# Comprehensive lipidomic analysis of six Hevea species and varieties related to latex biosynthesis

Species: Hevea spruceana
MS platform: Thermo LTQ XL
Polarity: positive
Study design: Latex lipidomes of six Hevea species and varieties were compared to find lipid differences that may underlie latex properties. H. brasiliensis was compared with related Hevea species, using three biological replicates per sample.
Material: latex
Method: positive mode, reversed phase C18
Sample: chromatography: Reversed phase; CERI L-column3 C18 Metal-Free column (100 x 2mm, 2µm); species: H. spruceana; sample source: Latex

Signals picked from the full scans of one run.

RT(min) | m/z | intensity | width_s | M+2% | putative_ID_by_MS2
27.93 | 956.9 | 2.3e4 | 12 | - |
27.93 | 907.8 | 2.1e4 | 24 | - |
27.93 | 685.6 | 1.9e4 | 44 | - |
27.93 | 891.8 | 1.7e4 | 24 | - |
28.00 | 838.8 | 2.1e4 | 44 | - |
28.00 | 923.8 | 2.0e4 | 32 | - |
28.00 | 1491.2 | 1.6e4 | 28 | - |
28.00 | 948.8 | 1.3e4 | 20 | - |
28.00 | 1019.9 | 1.1e4 | 28 | - |
28.07 | 663.5 | 2.0e4 | 104 | - |
28.07 | 1234.0 | 1.8e4 | 32 | - |
28.07 | 1164.0 | 1.7e4 | 20 | - |
28.07 | 890.8 | 1.2e4 | 36 | - |
28.13 | 923.8 | 2.0e5 | 20 | 8 |
28.13 | 1032.9 | 1.2e5 | 20 | - |
28.13 | 951.8 | 8.2e4 | 20 | - |
28.13 | 1060.9 | 6.5e4 | 16 | - |
28.13 | 808.2 | 1.6e4 | 262 | - |
28.20 | 1006.9 | 3.6e5 | 16 | - |
28.20 | 1034.9 | 1.8e5 | 16 | - |
28.20 | 878.8 | 8.5e4 | 16 | - |
28.20 | 1036.9 | 5.3e4 | 16 | - |
28.20 | 852.8 | 3.8e4 | 24 | - |
28.20 | 1299.1 | 2.7e4 | 16 | - |
28.20 | 1009.9 | 2.7e4 | 16 | - |
28.20 | 1257.0 | 2.1e4 | 20 | - |
28.20 | 1020.9 | 1.7e4 | 16 | - |
28.20 | 1005.3 | 1.3e4 | 181 | - |
28.27 | 904.8 | 1.2e5 | 20 | - | TG 54:2, C57H106O6 [M+NH4]+
28.27 | 1229.0 | 9.7e4 | 20 | - |
28.27 | 932.9 | 5.6e4 | 16 | - |
28.27 | 791.2 | 3.7e4 | 346 | - |
28.27 | 883.3 | 2.9e4 | 165 | - |
28.27 | 715.2 | 2.5e4 | 246 | - |
28.27 | 958.9 | 1.7e4 | 24 | - |
28.27 | 685.6 | 1.4e4 | 44 | - |
28.27 | 1263.1 | 1.2e4 | 28 | - |
28.27 | 1493.2 | 1.2e4 | 24 | - |
28.27 | 1129.9 | 1.1e4 | 169 | - |
28.27 | 595.2 | 9.9e3 | 113 | - |
